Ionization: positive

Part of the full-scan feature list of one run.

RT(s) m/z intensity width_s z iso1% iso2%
1028 529.540 1.2e1 4 - - -
1028 519.459 3.3e1 4 - - -
1028 484.476 3.3e1 8 - - -
1029 684.627 6.8e1 20 1 66 -
1029 563.528 6.5e1 5 - - -
1029 669.605 5.1e1 7 - - -
1029 532.470 4.3e1 4 - - -
1029 530.824 3.2e1 6 - - -
1029 447.900 2.6e1 4 - - -
1029 563.521 5.9e1 8 - - -
1029 657.600 5.8e1 10 - - -
1029 546.497 5.6e1 11 - - -
1029 561.504 5.3e1 5 - - -
1029 547.486 4.7e1 16 - - -
1029 693.681 4.6e1 5 - - -
1029 443.335 4.1e1 5 - - -
1029 726.678 3.8e1 12 - - -
1029 507.458 3.2e1 5 - - -
1029 722.621 3.0e1 4 - - -
1029 707.593 2.7e1 3 - - -
1029 569.453 2.2e1 3 - - -
1029 102.092 1.5e1 12 - - -
1030 631.590 7.0e1 11 - - -
1030 617.573 6.9e1 9 - - -
1030 700.665 6.4e1 7 - - -
1030 589.537 6.3e1 21 - - -
1030 587.519 5.3e1 18 - - -
1030 532.478 5.1e1 8 - - -
1030 619.426 3.6e1 8 - - -
1030 774.785 2.4e1 4 - - -
1030 758.644 2.2e1 5 - - -
1030 600.534 7.3e1 23 - - -
1030 628.562 6.4e1 6 - - -
1030 598.610 5.0e1 4 - - -
1030 702.844 5.0e1 7 - - -
1030 710.674 4.5e1 6 - - -
1030 627.551 4.4e1 4 - - -
1030 802.770 4.0e1 6 - - -
1030 906.801 3.6e1 5 - - -
1030 731.674 2.6e1 5 - - -
1030 1074.733 1.5e1 6 - - -
1031 720.726 4.5e1 4 - - -
1031 393.292 4.4e1 5 - - -
1031 533.466 3.7e1 7 - - -
1031 752.698 3.4e1 12 - - -
1031 625.626 5.5e1 6 - - -
1031 572.496 5.3e1 5 - - -
1031 406.322 4.6e1 6 - - -
1031 744.717 4.6e1 9 - - -
1031 760.751 3.9e1 3 - - -
1031 726.661 3.5e1 3 - - -
1031 605.885 3.3e1 4 - - -
1031 470.460 2.4e1 4 - - -
1031 502.423 2.0e1 4 - - -
1031 452.414 1.7e1 6 - - -
1032 577.545 6.5e1 5 - - -
1032 549.510 6.2e1 17 - - -
1032 713.650 4.0e1 3 - - -
1032 583.886 1.7e1 5 - - -
1032 601.528 5.9e1 6 - - -
1032 583.590 5.6e1 16 - - -
1032 535.487 5.4e1 8 - - -
1032 714.677 5.2e1 10 - - -
1032 701.651 4.8e1 11 - - -
1032 498.492 4.3e1 5 - - -
1032 541.547 4.1e1 5 - - -
1032 518.462 3.6e1 4 - - -
1032 509.480 3.2e1 4 - - -
1032 481.447 1.8e1 5 - - -
1032 571.611 1.3e1 4 - - -
1033 702.668 7.0e1 11 - - -
1033 673.626 6.0e1 13 - - -
1033 586.523 5.9e1 6 - - -
1033 498.896 5.9e1 2 - - -
1033 699.631 5.2e1 9 - - -
1033 494.465 4.3e1 7 - - -
1033 722.737 3.8e1 4 - - -
1033 556.580 3.5e1 6 - - -
1033 719.659 3.5e1 4 - - -
1033 537.906 3.3e1 4 - - -
1033 355.273 2.9e1 4 - - -
1033 143.065 1.5e1 3 - - -
1034 670.612 7.3e1 10 - - -
1034 634.867 6.2e1 18 - - -
1034 512.507 5.9e1 8 1 39 -
1034 668.621 5.6e1 4 - - -
1034 770.829 5.5e1 5 - - -
1034 748.762 3.1e1 6 - - -
1034 534.494 6.6e1 5 - - -
1034 569.578 6.2e1 12 - - -
1034 558.488 5.8e1 23 - - -
1034 399.316 5.8e1 5 - - -
1034 641.577 5.5e1 14 - - -
1034 679.675 4.4e1 4 - - -
1034 726.672 4.2e1 6 - - -
1034 685.631 3.8e1 3 - - -
1034 197.971 1.5e1 4 - - -
1035 659.605 6.6e1 8 - - -
1035 687.641 6.0e1 6 - - -
1035 545.475 3.8e1 3 - - -
1035 671.606 5.2e1 4 - - -
1035 730.697 5.0e1 6 - - -
1035 667.690 3.3e1 4 - - -
1035 129.984 3.1e1 5 - - -
1035 103.954 2.7e1 20 - - -
1035 788.790 1.8e1 3 - - -
1035 483.459 1.8e1 4 - - -
1035 923.775 1.5e1 4 - - -
1036 753.423 7.0e1 6 - - -
1036 701.408 6.6e1 4 - - -
1036 1348.870 5.6e1 5 - - -
1036 406.333 4.1e1 3 - - -
1036 744.734 3.4e1 6 - - -
1036 974.791 2.8e1 8 - - -
1036 666.666 6.4e1 4 - - -
1036 498.892 6.2e1 3 - - -
1036 748.524 5.7e1 4 - - -
1036 532.470 5.1e1 3 - - -
1036 535.501 4.3e1 4 - - -
1036 509.466 3.5e1 3 - - -
1036 722.506 3.4e1 5 - - -
1036 717.688 3.2e1 5 - - -
1036 799.727 2.0e1 3 - - -
1036 476.420 1.4e1 4 - - -
1037 645.597 6.8e1 18 - - -
1037 747.519 6.8e1 6 - - -
1037 701.396 6.2e1 7 - - -
1037 716.696 5.2e1 5 - - -
1037 528.541 3.9e1 7 - - -
1037 754.414 3.2e1 3 - - -
1037 597.496 2.0e1 4 - - -
1037 656.609 6.7e1 7 - - -
1037 698.644 5.5e1 4 - - -
1037 731.485 4.4e1 8 - - -
1037 752.500 4.4e1 7 - - -
1037 447.894 2.6e1 6 - - -
1038 595.591 7.2e1 3 - - -
1038 680.694 5.6e1 3 - - -
1038 657.590 5.4e1 4 - - -
1038 669.595 4.6e1 5 - - -
1038 778.521 2.8e1 6 - - -
1038 515.874 1.3e1 3 - - -
1038 136.020 1.3e1 4 - - -
1038 399.310 5.6e1 3 - - -
1038 679.648 5.1e1 3 - - -
1038 469.917 4.8e1 15 - - -
1038 749.505 2.7e1 4 - - -
1038 493.441 2.2e1 11 - - -
1038 143.068 1.7e1 4 - - -
1039 567.547 6.9e1 3 - - -
1039 659.616 6.3e1 9 - - -
1039 510.493 6.3e1 25 - - -
1039 431.910 1.5e1 6 - - -
1039 551.524 6.7e1 18 - - -
1039 655.583 4.8e1 3 - - -
1039 555.568 3.9e1 6 - - -
1039 494.451 3.8e1 4 - - -
1039 707.690 3.8e1 3 - - -
1040 537.505 5.1e1 5 - - -
1040 653.669 4.1e1 3 - - -
1040 585.497 3.6e1 6 - - -
1040 479.426 2.5e1 3 - - -
1040 107.965 1.8e1 3 - - -
1040 691.665 5.7e1 5 - - -
1040 720.716 5.2e1 10 - - -
1040 572.504 4.7e1 6 - - -
1040 544.482 3.9e1 7 - - -
1041 670.613 7.1e1 18 - - -
1041 702.857 6.5e1 14 - - -
1041 546.491 5.5e1 6 - - -
1041 770.821 5.4e1 5 - - -
1041 699.621 4.8e1 6 - - -
1041 627.558 4.7e1 5 - - -
1041 748.719 4.3e1 6 - - -
1041 406.325 3.9e1 6 - - -
1041 906.794 3.4e1 4 - - -
1041 619.438 3.0e1 5 - - -
1041 537.912 2.7e1 6 - - -
1041 497.483 2.6e1 5 - - -
1041 583.472 1.9e1 4 - - -
1041 802.789 3.6e1 5 - - -
1041 507.452 3.0e1 4 - - -
1041 355.280 2.7e1 9 - - -
1041 243.936 2.3e1 5 - - -
1041 530.831 2.2e1 4 - - -
1041 341.264 2.1e1 6 - - -
1041 774.797 2.0e1 4 - - -
1041 719.825 1.6e1 6 - - -
1042 675.643 6.5e1 7 - - -
1042 657.596 5.6e1 6 - - -
1042 714.671 5.0e1 4 - - -
1042 518.462 4.7e1 9 - - -
1042 545.464 4.6e1 6 - - -
1042 483.460 1.8e1 5 - - -
1042 498.898 6.7e1 10 - - -
1042 584.606 5.6e1 3 - - -
1042 601.526 5.5e1 7 - - -
1042 532.475 4.8e1 7 - - -
1042 338.337 3.7e1 5 - - -
1042 697.611 3.2e1 4 - - -
